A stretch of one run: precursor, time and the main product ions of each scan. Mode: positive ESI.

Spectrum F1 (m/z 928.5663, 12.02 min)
>20%	792.5988, 793.5969, 794.6041
5-20%	128.0777, 169.1178, 177.1329, 184.2104, 186.1207, 189.1082, 264.2432, 299.0610, 346.2917, 359.0291, 360.0502, 371.1027, 373.1238, 376.0887, 429.0839, 446.1254, 589.4468, 652.5175, 786.5428, 790.5756, 846.0170, 911.7328, 925.6605, 925.7054, 926.6772

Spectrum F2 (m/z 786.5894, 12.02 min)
>20%	125.0776, 203.1785, 207.1005, 226.1260, 257.2342, 279.0820, 292.1611, 297.0958, 298.0965, 337.1048, 353.1584, 412.9549, 417.3210, 445.2434, 445.4530, 582.8845, 641.5150, 677.4160, 720.6019, 729.5081, 764.5447, 768.4985, 783.5485, 783.6267, 784.5625, 784.6284
5-20%	117.0872, 125.1280

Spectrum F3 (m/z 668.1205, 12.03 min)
>20%	117.0872, 157.1188, 175.1291, 186.1205, 215.1423, 233.1723, 244.1638, 273.1840, 365.1319, 380.2443, 389.2505, 409.2636, 438.2844, 447.2923, 467.3082, 505.3312, 563.3776, 621.4153, 622.4169, 664.5568, 665.5598, 668.1185
5-20%	313.1967, 331.2085, 496.3332, 506.3371, 666.5388, 666.5691

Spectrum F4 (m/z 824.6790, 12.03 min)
>20%	255.2291, 256.2300, 824.6819
5-20%	219.0599, 283.2659, 303.2299, 307.1328, 399.3735, 467.3011, 821.6699, 822.9125
<5%	103.0695, 125.1227, 133.0812, 197.1050, 213.0702, 218.1193, 295.1911, 299.1946, 299.2672, 300.2561, 351.8959, 484.3798, 581.4762, 595.3638, 695.5328, 803.5548, 807.6753

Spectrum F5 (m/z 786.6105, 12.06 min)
>20%	173.1281, 198.1147, 261.0712, 270.9657, 279.0856, 297.0930, 307.2578, 311.2949, 337.1036, 353.1635, 354.1694, 357.2126, 395.3636, 409.2393, 445.2308, 486.3492, 528.4658, 531.4175, 596.4276, 704.6273, 715.6083, 737.5032, 764.8679, 783.5743, 783.6333, 784.5906, 784.6522, 786.6122

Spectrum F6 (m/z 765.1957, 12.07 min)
>20%	117.0856, 157.1198, 175.1284, 186.1219, 215.1388, 233.1707, 244.1638, 322.2215, 380.2479, 398.2719, 409.2709, 438.2808, 447.2880, 496.3308, 496.8256, 505.3313, 554.3552, 563.3785, 564.3722, 621.4136, 641.9470, 679.4722, 699.4993, 737.5032, 762.5609, 762.6177, 763.5782, 765.1936

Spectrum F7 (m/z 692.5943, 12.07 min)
>20%	255.2292, 256.2338, 283.2640, 297.2852
5-20%	95.0842, 133.0983, 135.1147, 163.0736, 175.1265, 185.1299, 261.1768, 266.1143, 298.2763, 299.2788, 309.2802, 311.1409, 337.1047, 351.1168, 353.1993, 441.3152, 469.4042, 471.2011, 621.3900, 667.4600, 667.7884, 668.1104, 668.7974, 689.5011

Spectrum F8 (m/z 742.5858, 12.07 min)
>20%	226.9453, 333.2014, 604.5265, 739.6204, 740.5994, 742.5814
5-20%	161.1320, 183.2142, 239.2391, 267.1794, 275.2699, 283.2705, 293.0514, 305.2449, 317.2069, 335.2141, 338.1487, 362.9174, 365.1386, 365.1625, 385.3733, 431.3248, 457.2744, 595.2163, 632.4294, 679.4508, 720.9680, 740.6855

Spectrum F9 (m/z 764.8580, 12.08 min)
>20%	99.0749, 117.0869, 157.1177, 175.1290, 186.1197, 215.1410, 233.1711, 255.2305, 291.2129, 305.8708, 389.2518, 409.2663, 438.2832, 438.7864, 445.2990, 447.2894, 505.3317, 525.3505, 545.3640, 554.3659, 563.3710, 621.4201, 679.4614, 680.4551, 737.4981, 762.5483, 762.6525, 764.8499

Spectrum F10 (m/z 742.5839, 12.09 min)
>20%	226.9489, 411.3686, 739.5978, 740.5402, 740.6083, 742.5882
5-20%	119.0826, 175.1092, 238.1475, 239.2350, 255.1736, 309.2246, 309.2796, 337.1062, 389.2300, 397.3658, 437.3385, 447.3212, 455.3012, 461.3128, 469.2842, 499.3742, 603.5146, 607.4848, 619.3864, 694.5339, 728.9665, 741.0307

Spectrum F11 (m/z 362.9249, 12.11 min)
>20%	105.0285, 163.0711, 243.0981
5-20%	106.0322, 123.0747, 124.0773, 158.9605, 164.0703, 165.0798, 217.0862, 244.0928, 321.1493, 347.2208, 361.1440
<5%	320.1414, 361.2208

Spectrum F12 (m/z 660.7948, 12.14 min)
>20%	309.2759
5-20%	99.0758, 108.0805, 115.0698, 117.0860, 157.1184, 175.1287, 195.1446, 215.1549, 233.1709, 244.1623, 291.2095, 310.2805, 311.2904, 349.2594, 389.2498, 447.2895, 505.3384, 563.3712, 621.4186
<5%	176.1303, 234.1763, 255.1572, 425.3116, 459.3590, 564.3824, 622.4247, 657.4877

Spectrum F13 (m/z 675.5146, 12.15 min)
>20%	283.2589, 337.1031, 365.1334
5-20%	675.5103
<5%	161.1348, 226.9466, 338.1040, 345.1980, 388.2427, 389.2542, 673.4703, 673.5156, 673.5718

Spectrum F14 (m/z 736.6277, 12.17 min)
>20%	255.2289
5-20%	256.2329, 283.2594, 736.6307
<5%	226.9493, 284.2610, 297.2692, 453.2937, 602.5105, 733.5558

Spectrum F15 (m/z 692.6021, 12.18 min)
>20%	255.2288, 256.2313, 283.2626, 297.2833
5-20%	85.0959, 90.9710, 125.0922, 139.0728, 226.9466, 284.2625, 365.1392, 449.1858, 631.4579, 668.1202, 689.5082, 692.5919
<5%	108.0529, 135.1187, 151.1121, 207.1284, 257.2159, 321.2031, 377.2211, 377.2492, 394.9899, 547.0079, 667.7949, 690.5292

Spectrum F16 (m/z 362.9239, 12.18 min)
>20%	105.0288, 163.0727
5-20%	90.9729, 96.0445, 106.0374, 158.9598, 162.0216, 179.0763, 207.1305, 243.0953, 345.1589, 361.2090

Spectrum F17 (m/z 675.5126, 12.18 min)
>20%	337.1009, 365.1351, 675.5123
5-20%	283.2581, 563.3934, 673.4962
<5%	135.1153, 338.1110, 366.1299, 672.5295

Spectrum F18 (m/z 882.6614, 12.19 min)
>20%	311.2926, 882.6617
5-20%	141.1217, 147.0095, 147.1125, 175.1356, 185.1417, 226.9472, 281.1261, 345.3165, 374.1611, 375.1738, 375.2101, 381.2992, 392.1650, 399.3707, 441.3544, 496.3362, 509.3965, 543.4329, 560.4454, 568.4235, 589.3442, 824.5939, 879.7491, 880.5924, 880.6603, 880.7297

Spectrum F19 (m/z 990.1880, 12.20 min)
>20%	175.1322, 233.1733, 679.4529, 987.2121, 987.7099, 988.2079, 990.1819
5-20%	99.0746, 117.0869, 157.1193, 186.1195, 197.1121, 206.1370, 215.1475, 244.1632, 264.1762, 273.1831, 302.2034, 331.2260, 331.7286, 389.2549, 447.2874, 505.3370, 563.3667, 621.4156, 680.4548, 737.4963, 853.5768

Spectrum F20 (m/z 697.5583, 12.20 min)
>20%	695.5817, 697.5576
5-20%	163.0677, 181.1183, 216.9192, 255.2302, 283.2610, 383.2154, 385.2388, 415.2738, 441.2975, 632.4753, 657.7673, 695.4653, 695.5271
<5%	86.0916, 121.0988, 155.1025, 193.1238, 201.1604, 210.1564, 226.9545, 276.2128, 396.3600, 401.2375, 542.8993, 650.4359, 694.6137

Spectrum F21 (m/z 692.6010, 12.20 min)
>20%	255.2281, 256.2341
5-20%	107.0805, 135.1149, 297.2728, 299.2544, 309.2746, 311.2874, 667.7929, 668.8037, 689.4882, 689.5321
<5%	133.0943, 145.0933, 171.1135, 183.1145, 210.1535, 239.1422, 283.2589, 284.2599, 379.2567, 405.2569, 437.2459, 445.4290, 465.2394, 555.4307, 623.5496, 668.4747

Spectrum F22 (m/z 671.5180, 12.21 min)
>20%	235.1271, 263.1223, 387.2501, 667.7868, 668.1166, 668.4460, 668.7866, 671.5271
5-20%	87.0378, 109.0627, 117.0863, 167.1019, 177.1227, 208.1439, 253.1413, 279.2240, 283.2605, 309.2737, 311.2864, 351.2155, 365.1314, 388.2459, 389.2382, 602.5037, 651.4208, 668.8591, 669.4733, 669.5250

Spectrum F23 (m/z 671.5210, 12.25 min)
>20%	263.1284, 387.2478, 667.7838, 668.1104, 668.4673, 671.5204
5-20%	87.0405, 95.0847, 96.0814, 136.1181, 137.0541, 149.1271, 209.1483, 226.9422, 263.0876, 309.2736, 311.2959, 325.1924, 345.1945, 345.2326, 366.1397, 388.2530, 389.2572, 486.0193, 555.4333, 601.3936, 668.7806, 669.4558

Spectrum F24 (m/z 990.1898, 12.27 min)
>20%	101.0913, 117.0860, 175.1288, 206.1367, 215.1478, 233.1709, 244.1643, 389.2468, 987.2096, 987.7108, 988.2101, 990.1920
5-20%	99.0760, 115.0727, 186.1231, 264.1834, 273.1896, 302.2046, 331.2296, 445.2745, 447.2913, 621.4124, 737.5008, 738.5027, 854.5972, 911.6380, 979.7178, 985.7253

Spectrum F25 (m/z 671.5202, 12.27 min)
>20%	309.2755, 365.1376, 387.2493, 388.2507, 667.4555, 667.7791, 668.1111, 668.4477, 668.7899, 671.5252
5-20%	109.1016, 159.1350, 215.1633, 263.1269, 316.2016, 326.2025, 357.2424, 366.1482, 389.2394, 390.2422, 475.2841, 555.4414, 556.4299, 563.3827, 597.4399, 669.1609, 669.4903, 669.5569

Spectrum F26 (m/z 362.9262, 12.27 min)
>20%	105.0285, 163.0703, 164.0756
5-20%	90.9698, 106.0321, 125.1230, 158.9610, 164.1075, 179.0454, 243.1004, 244.1002, 361.1978
<5%	105.0836, 360.1780

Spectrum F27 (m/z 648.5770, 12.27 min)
>20%	337.1031
5-20%	255.2298, 338.1079
<5%	283.2639

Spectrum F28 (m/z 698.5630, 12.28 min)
>20%	632.4692, 695.5833, 696.5891, 698.5565
5-20%	111.0763, 135.0734, 139.0637, 157.1169, 163.0718, 171.0482, 171.1144, 241.1982, 256.2354, 259.0612, 261.1753, 283.2577, 305.1271, 309.2790, 313.2213, 371.2968, 395.2404, 415.2712, 443.3376, 474.8102, 631.4597, 676.7841, 695.5250, 696.5461

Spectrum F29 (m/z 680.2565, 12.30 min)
>20%	337.1031, 365.1355, 366.1388
5-20%	338.1073
<5%	117.0880, 367.1394, 563.3728

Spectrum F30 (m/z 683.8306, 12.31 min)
>20%	117.0872, 175.1317, 186.1209, 215.1458, 233.1723, 244.1645, 273.1943, 291.2142, 302.2030, 337.1017, 338.1059, 365.1348, 366.1389, 367.1391, 389.2464, 447.2927, 448.2932, 487.3248, 505.3368, 563.3780, 621.4196, 666.6373, 679.4645, 680.4642, 681.5461
5-20%	234.1766, 545.3777, 561.3639

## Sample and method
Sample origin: Homo sapiens
MS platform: maXis
Study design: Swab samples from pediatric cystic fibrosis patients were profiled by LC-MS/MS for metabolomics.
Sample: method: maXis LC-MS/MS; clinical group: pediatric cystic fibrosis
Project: Pediatric CF samples
Accession: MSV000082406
